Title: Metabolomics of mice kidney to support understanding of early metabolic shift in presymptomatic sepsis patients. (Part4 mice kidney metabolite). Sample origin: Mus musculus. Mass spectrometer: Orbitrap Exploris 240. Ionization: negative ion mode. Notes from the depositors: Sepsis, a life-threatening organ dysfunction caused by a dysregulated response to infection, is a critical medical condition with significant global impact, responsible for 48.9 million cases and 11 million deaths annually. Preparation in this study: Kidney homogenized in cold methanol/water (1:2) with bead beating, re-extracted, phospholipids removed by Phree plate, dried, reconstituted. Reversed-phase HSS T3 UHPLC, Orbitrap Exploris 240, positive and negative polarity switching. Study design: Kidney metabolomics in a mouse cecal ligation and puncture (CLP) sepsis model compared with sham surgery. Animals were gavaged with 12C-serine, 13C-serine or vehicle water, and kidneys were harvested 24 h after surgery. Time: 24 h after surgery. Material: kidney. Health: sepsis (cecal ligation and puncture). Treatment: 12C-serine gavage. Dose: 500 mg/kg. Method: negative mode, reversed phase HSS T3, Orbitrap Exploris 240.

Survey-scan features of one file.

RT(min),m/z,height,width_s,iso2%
5.95,319.052,1.4e5,3,-
5.95,297.143,1.1e5,3,-
5.95,357.025,1.1e5,3,-
5.95,386.205,1.0e5,3,-
5.95,343.149,9.7e4,3,-
5.95,328.073,9.1e4,2,-
5.95,826.936,8.7e4,2,-
5.96,286.177,2.4e5,3,-
5.96,322.154,1.3e5,3,-
5.96,400.170,1.1e5,3,-
5.96,516.341,1.0e5,3,-
5.96,655.306,1.0e5,3,-
5.96,332.183,8.7e4,3,-
5.96,248.079,7.4e4,2,-
5.96,421.209,6.9e4,3,-
5.96,294.085,6.6e4,3,-
5.96,368.159,6.2e4,4,-
5.97,865.383,1.8e5,3,49
5.97,707.840,1.5e5,3,-
5.97,678.278,1.2e5,3,-
5.97,422.194,9.2e4,3,-
5.97,359.183,9.1e4,3,-
5.97,829.406,7.1e4,3,-
5.97,458.262,6.2e4,3,-
5.97,892.401,6.0e4,3,-
5.97,457.192,5.8e4,3,-
5.98,373.123,3.1e5,3,-
5.98,241.119,2.8e5,3,-
5.98,358.047,1.9e5,3,-
5.98,281.112,1.5e5,3,-
5.98,313.049,1.3e5,3,-
5.98,348.018,1.1e5,3,-
5.98,383.995,8.4e4,3,-
5.98,359.055,7.4e4,3,-
6.00,444.196,1.3e5,3,-
6.00,868.914,6.2e4,3,-
6.00,376.057,6.1e4,3,-
6.00,507.171,5.9e4,3,-
6.01,267.081,1.2e5,3,-
6.01,494.226,9.0e4,3,-
6.01,186.077,7.8e4,4,-
6.01,460.242,6.5e4,3,-
6.01,117.056,6.4e4,3,-
6.02,359.107,2.8e5,3,-
6.02,130.087,2.4e5,3,-
6.02,471.208,1.4e5,3,-
6.02,344.031,1.2e5,3,-
6.02,393.191,9.4e4,3,-
6.02,345.039,8.3e4,3,-
6.02,947.507,7.1e4,3,-
6.02,487.202,6.5e4,3,-
6.02,244.130,6.2e4,3,-
6.02,335.011,5.9e4,3,-
6.03,414.186,2.5e5,4,-
6.03,332.125,1.8e5,3,-
6.03,267.096,1.1e5,3,-
6.03,336.170,1.0e5,3,-
6.03,400.133,6.3e4,3,-
6.03,230.997,5.8e4,3,-
6.04,371.230,3.6e5,3,-
6.04,288.157,1.6e5,3,-
6.04,843.494,1.4e5,3,-
6.04,308.138,9.5e4,3,-
6.04,315.168,8.6e4,3,-
6.04,291.102,8.2e4,3,-
6.04,485.224,6.5e4,3,-
6.05,319.097,3.4e5,3,-
6.05,350.172,1.9e5,3,-
6.05,408.077,1.9e5,3,-
6.05,416.165,1.6e5,6,-
6.05,321.985,1.4e5,3,-
6.05,338.149,1.3e5,5,-
6.05,240.135,1.3e5,3,-
6.05,332.014,1.2e5,3,-
6.05,318.167,1.2e5,3,-
6.05,330.167,1.1e5,3,-
6.05,319.984,9.1e4,3,-
6.05,199.109,8.4e4,3,-
6.05,274.986,7.0e4,3,-
6.05,264.957,6.3e4,3,-
6.05,357.962,5.8e4,5,-
6.06,584.758,2.8e5,3,-
6.06,407.144,2.3e5,3,-
6.06,430.231,1.6e5,3,27
6.06,438.073,1.4e5,3,-
6.06,347.089,1.3e5,3,-
6.06,373.173,1.1e5,3,-
6.06,448.137,1.1e5,4,-
6.06,450.212,1.1e5,3,-
6.06,528.229,9.5e4,3,-
6.06,428.044,9.2e4,3,-
6.06,393.076,8.4e4,3,-
6.06,545.262,8.0e4,2,-
6.06,357.214,7.9e4,6,-
6.06,370.121,7.4e4,3,-
6.06,639.347,6.4e4,3,-
6.06,364.151,6.1e4,3,-
6.06,418.016,5.9e4,2,-
6.06,817.434,5.9e4,2,-
6.06,449.252,5.8e4,3,-
6.07,365.096,1.9e5,3,-
6.07,350.021,1.7e5,3,-
6.07,339.992,1.3e5,3,-
6.07,422.192,8.6e4,3,-
6.07,348.160,8.4e4,3,-
6.07,351.028,7.6e4,3,-
6.07,375.969,6.8e4,3,-
6.07,604.227,6.6e4,3,-
6.07,585.300,5.6e4,3,-
6.08,212.002,2.5e5,3,-
6.08,392.108,1.5e5,2,-
6.08,423.037,1.4e5,3,-
6.08,627.261,1.4e5,3,-
6.08,171.012,1.4e5,4,-
6.08,473.187,1.4e5,5,-
6.08,359.194,1.2e5,3,-
6.08,549.244,1.1e5,3,-
6.08,395.170,1.1e5,4,-
6.08,344.183,8.1e4,4,-
6.08,378.039,7.7e4,3,-
6.08,346.102,7.3e4,2,-
6.10,334.144,2.2e5,3,-
6.10,428.252,1.2e5,3,-
6.10,316.188,1.1e5,2,-
6.10,318.149,9.3e4,3,-
6.10,602.262,9.0e4,3,-
6.10,770.417,8.0e4,3,-
6.10,272.162,7.9e4,3,-
6.10,380.183,6.0e4,5,-
6.11,100.934,4.4e5,17,-
6.11,302.172,3.2e5,3,-
6.11,354.021,2.8e5,3,58
6.11,387.189,1.1e5,3,-
6.11,375.171,9.9e4,3,-
6.11,444.196,9.6e4,3,-
6.11,366.167,8.4e4,4,-
6.11,304.134,7.7e4,4,-
6.11,684.332,7.6e4,3,-
6.11,527.331,7.0e4,3,-
6.11,405.251,6.1e4,3,-
6.12,357.251,2.8e5,3,-
6.12,558.236,2.0e5,3,-
6.12,674.342,1.3e5,3,-
6.12,319.052,1.3e5,5,-
6.12,328.073,8.7e4,3,-
6.12,316.152,7.2e4,7,-
6.12,357.025,7.0e4,3,-
6.12,372.083,6.1e4,3,-
6.12,549.213,6.1e4,5,-
6.13,396.021,3.7e5,3,-
6.13,320.162,2.9e5,3,-
6.13,366.015,1.6e5,3,-
6.13,599.316,1.5e5,3,-
6.13,434.155,1.1e5,3,-
6.13,580.180,9.7e4,3,-
6.13,355.987,9.2e4,3,-
6.13,315.117,8.3e4,6,-
6.13,457.192,6.2e4,5,-
6.14,491.291,3.2e5,4,-
6.14,375.121,3.0e5,3,-
6.14,523.263,2.5e5,3,-
6.14,408.177,2.2e5,3,-
6.14,394.198,1.7e5,3,-
6.14,156.067,1.4e5,3,-
6.14,358.198,1.3e5,3,-
6.14,841.917,8.1e4,3,-
6.14,277.086,7.8e4,3,-
6.14,429.236,7.7e4,3,-
6.14,614.352,7.2e4,3,-
6.14,482.719,6.7e4,3,-
6.14,390.170,6.6e4,3,-
6.14,419.043,6.5e4,3,-
6.15,348.005,3.9e5,3,-
6.15,274.120,3.9e5,3,-
6.15,260.104,3.1e5,3,-
6.15,286.177,2.6e5,3,-
6.15,414.186,2.4e5,3,-
6.15,464.165,2.0e5,3,-
6.15,418.256,1.9e5,3,-
6.15,116.035,1.8e5,3,-
6.15,271.070,1.7e5,3,-
6.15,245.114,1.4e5,3,-
6.15,393.191,1.2e5,3,-
6.15,336.170,1.1e5,2,-
6.15,471.207,1.1e5,3,-
6.15,875.420,9.1e4,3,-
6.15,329.183,8.4e4,5,-
6.15,439.179,7.9e4,3,-
6.15,504.283,7.6e4,2,-
6.15,425.181,6.7e4,3,-
6.15,389.204,6.3e4,3,-
6.16,349.013,3.7e5,3,-
6.16,350.172,3.2e5,3,-
6.16,385.257,2.1e5,3,-
6.16,378.167,2.0e5,3,-
6.16,485.224,2.0e5,3,-
6.16,530.356,1.9e5,3,-
6.16,372.214,1.8e5,3,-
6.16,386.149,1.6e5,3,-
6.16,507.097,1.6e5,3,-
6.16,343.148,1.5e5,5,-
6.16,329.081,1.5e5,5,-
6.16,774.354,1.4e5,3,-
6.16,371.230,1.4e5,6,-
6.16,370.084,1.4e5,3,-
6.16,394.162,1.4e5,3,-
6.16,297.143,1.3e5,3,-
6.16,642.322,1.3e5,3,-
6.16,398.187,1.3e5,3,-
6.16,364.188,1.1e5,3,-
6.16,407.207,1.1e5,3,-
6.16,338.984,1.0e5,3,-
6.16,431.288,1.0e5,5,-
6.16,438.074,9.7e4,3,-
6.16,396.178,9.0e4,3,-
6.16,387.225,8.9e4,3,-
6.16,394.010,8.7e4,3,-
6.16,230.153,7.5e4,2,-
6.16,390.016,6.8e4,3,-
6.16,365.131,6.6e4,5,-
6.16,457.303,5.9e4,3,-
6.16,265.133,5.8e4,3,-
6.17,288.157,3.0e5,6,-
6.17,402.149,2.4e5,3,-
6.17,324.133,2.4e5,3,-
6.17,552.782,2.2e5,3,-
6.17,366.214,2.1e5,3,-
6.17,518.320,1.9e5,2,-
6.17,318.167,1.9e5,3,-
6.17,145.051,1.7e5,3,-
6.17,326.130,7.2e4,6,-
6.17,521.286,5.6e4,3,-
6.18,346.162,2.9e5,4,-
6.18,587.230,2.6e5,3,-
6.18,536.233,2.0e5,3,-
6.18,142.051,1.7e5,3,-
6.18,148.044,1.5e5,3,-
6.18,519.243,1.4e5,3,-
6.18,441.210,1.3e5,3,-
6.18,532.220,9.0e4,2,-
6.20,370.002,4.0e5,3,-
6.20,359.974,2.2e5,3,-
6.20,501.236,2.1e5,3,-
6.20,117.056,1.4e5,3,-
6.20,335.034,1.3e5,3,-
6.20,371.999,1.3e5,3,-
6.20,389.984,1.3e5,3,-
6.20,303.096,1.2e5,3,-
6.20,361.971,1.2e5,3,-
6.20,471.226,1.1e5,3,-
6.20,359.193,1.1e5,4,-
6.20,473.229,1.1e5,2,-
6.20,551.245,1.1e5,3,-
6.20,333.107,8.1e4,3,-
6.20,334.977,7.1e4,3,-
6.20,376.037,6.4e4,2,-
6.20,460.155,6.0e4,3,-
6.21,364.036,3.5e5,3,-
6.21,379.112,3.3e5,3,-
6.21,354.008,2.7e5,3,31
6.21,319.984,1.9e5,3,-
6.21,514.213,1.7e5,3,-
6.21,500.235,1.6e5,3,-
6.21,274.986,1.5e5,3,-
6.21,416.165,1.5e5,5,-
6.21,338.149,1.3e5,3,-
6.21,309.955,8.8e4,3,-
6.21,733.387,6.8e4,3,-
6.21,306.004,6.1e4,4,-
6.21,391.981,6.1e4,3,-
6.21,258.146,6.0e4,7,-
6.21,197.043,6.0e4,3,-
6.21,334.026,5.7e4,3,-
6.22,429.160,1.9e5,3,-
6.22,259.130,1.8e5,3,-
6.22,392.182,1.7e5,3,-
6.22,436.197,1.6e5,5,-
6.22,388.173,1.4e5,3,-
6.22,470.226,1.4e5,3,-
6.22,423.202,1.4e5,3,-
6.22,360.178,1.0e5,4,-
6.22,254.928,8.4e4,3,-
6.22,389.223,8.0e4,5,-
6.22,463.216,7.5e4,3,-
6.22,400.220,6.5e4,3,-
6.22,911.003,6.4e4,3,-
6.22,445.231,6.1e4,2,-
6.23,582.362,2.6e5,3,-
6.23,351.143,1.6e5,3,-
6.23,125.873,1.6e5,9,-
6.23,501.218,1.5e5,4,-
6.23,551.197,1.3e5,3,-
6.23,315.168,1.2e5,5,-
6.23,217.866,1.0e5,8,-
6.23,183.848,8.6e4,17,-
6.23,500.199,8.5e4,5,-
6.24,400.134,3.7e5,3,-
6.24,330.167,3.0e5,5,-
6.24,288.157,2.4e5,3,-
6.24,402.150,2.3e5,3,-
6.24,373.209,1.7e5,3,-
6.24,324.133,1.4e5,3,-
6.24,436.134,1.4e5,3,-
6.24,358.118,1.4e5,3,-
6.24,349.137,1.0e5,3,-
6.24,229.874,9.7e4,25,-
6.24,487.202,9.2e4,5,-
6.24,372.133,9.2e4,3,-
6.24,450.149,7.7e4,3,-
6.24,443.176,7.3e4,4,-
6.24,574.304,6.5e4,3,-
6.25,322.118,3.9e5,3,23
6.25,396.021,3.0e5,3,-
6.25,302.172,2.9e5,3,-
6.25,375.121,2.6e5,3,-
6.25,322.141,2.6e5,3,-
6.25,460.191,1.9e5,3,-
6.25,382.175,1.7e5,3,-
6.25,312.193,1.6e5,3,-
6.25,254.115,1.6e5,3,-
6.25,385.993,1.4e5,3,-
6.25,398.018,1.1e5,3,-
6.25,387.989,9.2e4,3,-
6.25,361.053,8.3e4,3,-
6.26,272.162,2.7e5,3,-
6.26,444.196,2.0e5,3,-
6.26,366.180,1.9e5,3,-
6.26,275.104,1.2e5,3,-
6.26,392.031,1.2e5,3,-
6.26,332.183,1.2e5,3,-
6.26,315.096,1.2e5,3,-
6.26,318.167,1.1e5,5,-
6.26,308.138,1.1e5,5,-
6.26,389.147,1.1e5,3,-
6.26,605.258,9.8e4,3,-
6.26,347.033,8.7e4,3,-
6.26,503.198,7.9e4,4,-
6.26,407.107,7.4e4,3,-
6.26,446.175,7.0e4,4,-
6.26,425.181,6.9e4,3,-
6.26,341.183,6.7e4,3,-
6.26,386.154,5.9e4,4,-
6.27,759.890,2.3e5,3,-
6.27,488.273,1.7e5,3,-
6.27,429.236,1.5e5,5,-
6.27,458.298,6.7e4,5,-
6.27,430.180,5.9e4,5,-
6.27,577.310,5.7e4,3,-
6.27,352.165,5.7e4,3,-
6.28,393.191,1.6e5,2,-
6.28,432.106,1.1e5,3,-
6.28,145.051,9.7e4,3,-
6.28,164.072,9.2e4,3,-
6.28,632.328,8.8e4,3,-
6.28,350.136,7.9e4,2,-
6.28,500.309,6.8e4,4,-
6.28,318.149,5.9e4,3,-
6.30,372.214,2.2e5,3,-
6.30,471.208,2.1e5,3,-
6.30,722.912,1.9e5,3,-
6.30,599.228,1.6e5,3,-
6.30,311.943,1.5e5,3,-
6.30,473.187,1.4e5,3,-
6.30,358.198,1.3e5,3,-
6.30,378.167,1.1e5,3,-
6.30,387.139,1.1e5,3,-
6.30,314.172,1.1e5,3,-
6.30,444.160,8.3e4,4,-
6.30,790.374,6.9e4,3,-
6.30,301.914,6.5e4,4,-
6.30,401.240,5.7e4,3,-
6.31,300.193,3.7e5,4,-
6.31,542.245,2.2e5,3,-
6.31,464.228,2.1e5,3,-
6.31,344.219,1.7e5,3,-
6.31,503.309,1.4e5,3,-
6.31,414.186,1.2e5,4,-
6.31,491.247,1.1e5,3,-
6.31,795.920,1.1e5,3,-
6.31,657.358,1.0e5,3,-
6.31,357.214,8.4e4,5,-
6.31,395.170,7.1e4,5,-
6.31,474.257,6.3e4,7,-
6.31,571.346,6.2e4,4,-
6.31,380.146,5.7e4,3,-
6.32,354.021,3.9e5,4,-
6.32,530.356,3.8e5,3,-
6.32,158.082,2.8e5,3,-
6.32,356.017,2.3e5,3,-
6.32,346.198,1.9e5,3,-
6.32,372.083,1.8e5,3,-
6.32,407.193,1.4e5,3,-
6.32,692.293,1.2e5,3,-
6.32,336.170,1.2e5,3,-
6.32,321.049,1.1e5,3,-
6.32,265.133,9.6e4,3,-
6.32,442.065,9.6e4,3,-
6.32,333.076,8.7e4,3,-
6.32,546.211,8.3e4,3,-
6.32,828.951,7.4e4,3,-
